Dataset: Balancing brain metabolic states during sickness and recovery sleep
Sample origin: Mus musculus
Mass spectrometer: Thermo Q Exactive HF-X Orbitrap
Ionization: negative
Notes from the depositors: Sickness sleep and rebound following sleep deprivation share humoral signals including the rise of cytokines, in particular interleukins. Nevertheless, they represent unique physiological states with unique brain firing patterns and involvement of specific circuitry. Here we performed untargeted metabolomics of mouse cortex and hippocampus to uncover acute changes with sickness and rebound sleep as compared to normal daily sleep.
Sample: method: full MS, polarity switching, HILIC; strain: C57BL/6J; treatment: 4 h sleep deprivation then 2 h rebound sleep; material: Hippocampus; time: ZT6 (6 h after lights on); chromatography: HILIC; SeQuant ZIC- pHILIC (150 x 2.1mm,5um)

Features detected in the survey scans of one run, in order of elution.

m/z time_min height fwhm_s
106.0409 15.09 4.6e5 7
176.9606 15.11 1.9e6 11
89.0243 15.11 9.5e5 14
121.0293 15.12 4.0e6 4
174.9380 15.12 1.1e6 8
157.1232 15.14 4.7e6 24
78.9590 15.14 3.9e6 21
234.9357 15.14 6.6e5 135
101.0606 15.16 4.1e6 11
93.0345 15.16 4.0e6 35
96.9695 15.16 2.3e6 18
238.8916 15.16 2.1e6 33
84.0090 15.16 1.6e6 9
374.8660 15.16 8.8e5 108
550.8304 15.16 8.3e5 117
179.0559 15.18 1.2e6 23
138.0195 15.20 3.7e6 10
143.1076 15.20 3.2e6 30
93.0012 15.22 8.9e5 15
94.9903 15.24 2.7e6 21
174.9372 15.24 1.1e6 5
112.0515 15.26 1.8e6 12
174.9521 15.26 1.2e6 10
174.9524 15.29 1.1e6 14
350.9083 15.29 3.7e5 32
156.9420 15.29 3.5e5 8
135.9449 15.29 3.5e5 84
94.9806 15.31 4.5e6 11
138.0196 15.31 3.6e6 9
73.0294 15.31 1.8e6 21
84.0091 15.31 1.5e6 7
96.9600 15.31 3.6e5 66
166.9936 15.33 1.2e6 19
214.9365 15.35 1.3e6 29
156.9498 15.35 3.7e5 32
121.0294 15.39 4.1e6 20
176.9607 15.39 1.9e6 9
174.9384 15.39 1.1e6 5
196.9385 15.42 1.4e6 188
174.9370 15.42 9.9e5 9
138.0196 15.44 3.7e6 6
174.9750 15.44 1.1e6 12
112.0515 15.46 1.8e6 20
93.0013 15.46 8.2e5 14
174.9391 15.46 6.4e5 28
219.1753 15.48 3.4e6 33
96.9695 15.52 2.2e6 10
78.9590 15.54 3.5e6 8
73.0294 15.56 1.8e6 18
93.0012 15.56 9.1e5 16
84.0090 15.57 1.7e6 12
174.0408 15.57 1.4e6 67
174.9377 15.57 1.1e6 23
174.9529 15.59 1.2e6 23
174.9521 15.59 1.1e6 28
350.9103 15.59 3.4e5 14
101.0607 15.61 3.9e6 9
196.9385 15.61 2.6e6 9
129.0920 15.61 2.1e6 7
174.9753 15.61 9.8e5 18
143.1076 15.63 3.2e6 51
115.0763 15.65 4.5e6 8
93.0345 15.65 4.0e6 9
138.0195 15.65 3.5e6 9
87.0451 15.65 3.1e6 32
112.0515 15.65 1.8e6 9
84.0090 15.65 1.6e6 18
174.9611 15.65 9.8e5 14
801.8226 15.65 3.8e5 39
174.9636 15.65 3.5e5 7
713.8405 15.65 3.4e5 16
101.0607 15.67 4.1e6 10
121.0294 15.67 4.0e6 9
96.9695 15.67 2.2e6 33
179.0560 15.67 1.2e6 80
174.9739 15.67 5.6e5 11
548.8666 15.69 3.4e6 9
724.8322 15.69 7.8e5 7
372.9023 15.71 4.6e6 10
218.9204 15.71 9.9e5 3
746.8139 15.71 7.0e5 6
768.7955 15.71 4.8e5 6
647.8401 15.71 3.8e5 5
570.8487 15.72 1.9e6 7
234.9233 15.72 9.4e5 116
394.8842 15.74 3.4e6 8
592.8307 15.74 1.6e6 6
614.8128 15.74 1.1e6 6
174.9626 15.74 3.9e5 16
790.7777 15.74 3.8e5 5
416.8664 15.76 3.9e6 6
438.8483 15.76 2.6e6 6
636.7950 15.76 1.4e6 5
427.8574 15.76 8.4e5 5
537.8220 15.76 6.1e5 5
548.8127 15.76 5.6e5 5
559.8032 15.76 4.3e5 5
328.8842 15.76 4.1e5 6
188.9392 15.78 1.8e6 5
460.8306 15.78 1.8e6 5
116.9284 15.78 9.9e5 177
403.8485 15.78 9.0e5 6
392.8577 15.78 8.8e5 5
471.8213 15.78 7.0e5 5
535.7948 15.78 6.5e5 5
478.8407 15.78 6.4e5 6
581.7857 15.78 5.8e5 5
482.8125 15.78 5.7e5 5
680.7588 15.78 5.6e5 5
359.8716 15.78 5.6e5 5
500.8229 15.78 5.5e5 6
570.7947 15.78 5.0e5 5
339.8752 15.78 4.7e5 5
544.8129 15.78 4.5e5 6
702.7415 15.78 4.5e5 5
603.7679 15.78 4.3e5 3
138.0195 15.80 3.5e6 29
346.8666 15.80 1.4e6 7
388.8579 15.80 1.2e6 7
467.8215 15.80 1.0e6 6
335.8757 15.80 9.3e5 6
456.8309 15.80 9.2e5 5
478.8127 15.80 8.4e5 6
531.7948 15.80 6.9e5 6
520.8037 15.80 6.3e5 5
291.8989 15.80 5.9e5 6
366.8628 15.80 5.9e5 6
414.8395 15.80 5.9e5 6
566.7948 15.80 5.0e5 8
588.7772 15.80 4.9e5 5
599.7681 15.80 3.6e5 5
546.7857 15.80 3.6e5 5
412.8539 15.80 3.4e5 6
452.8311 15.82 1.8e6 7
470.8416 15.82 1.6e6 20
399.8488 15.82 1.5e6 7
505.8131 15.82 1.5e6 6
536.8135 15.82 1.3e6 19
419.8452 15.82 1.2e6 7
472.8272 15.82 1.2e6 6
525.8096 15.82 1.1e6 6
584.7772 15.82 6.6e5 5
637.7597 15.82 6.2e5 5
600.7872 15.82 4.7e5 6
690.7421 15.82 4.5e5 6
604.7739 15.82 4.4e5 6
551.7912 15.82 4.4e5 5
194.9057 15.82 4.0e5 10
573.7864 15.82 3.6e5 7
393.8634 15.84 2.9e6 17
426.8492 15.84 2.8e6 17
373.8672 15.84 2.7e6 18
446.8457 15.84 2.2e6 17
140.9780 15.84 2.1e6 5
340.8812 15.84 1.8e6 17
558.7955 15.84 1.5e6 10
320.8857 15.84 1.3e6 17
664.7605 15.84 1.0e6 6
631.7744 15.84 9.1e5 7
611.7777 15.84 8.3e5 7
578.7921 15.84 5.9e5 6
717.7426 15.84 5.5e5 9
770.7253 15.84 5.0e5 8
684.7565 15.84 3.9e5 8
218.9205 15.86 3.8e6 10
80.0117 15.86 2.8e6 6
479.8315 15.86 2.1e6 16
647.4394 15.86 6.7e5 7
101.0607 15.87 4.0e6 7
627.7876 15.87 4.4e5 16
78.9590 15.89 2.6e6 6
585.7962 15.89 1.4e6 16
521.8228 15.89 1.0e6 16
605.7925 15.89 9.6e5 15
764.7397 15.89 6.1e5 13
660.7698 15.89 3.9e5 7
93.0344 15.91 3.6e6 3
94.9902 15.91 2.5e6 21
145.9834 15.91 2.1e6 6
638.7785 15.91 1.2e6 15
691.7610 15.91 1.0e6 15
499.8279 15.91 8.3e5 15
744.7436 15.91 7.8e5 12
100.9935 15.91 6.5e5 11
700.7612 15.91 6.3e5 10
714.0917 15.91 6.1e5 11
342.8952 15.91 6.0e5 20
630.1181 15.91 5.7e5 13
797.7257 15.91 5.4e5 9
820.0572 15.91 3.7e5 8
903.6895 15.91 3.4e5 8
94.9805 15.93 4.6e6 12
115.0763 15.93 4.4e6 35
171.1390 15.93 1.5e6 42
134.0471 15.93 1.4e6 46
771.7440 15.93 1.2e6 11
791.7402 15.93 9.0e5 11
736.0827 15.93 6.6e5 7
749.4136 15.93 6.3e5 9
767.4148 15.93 6.1e5 9
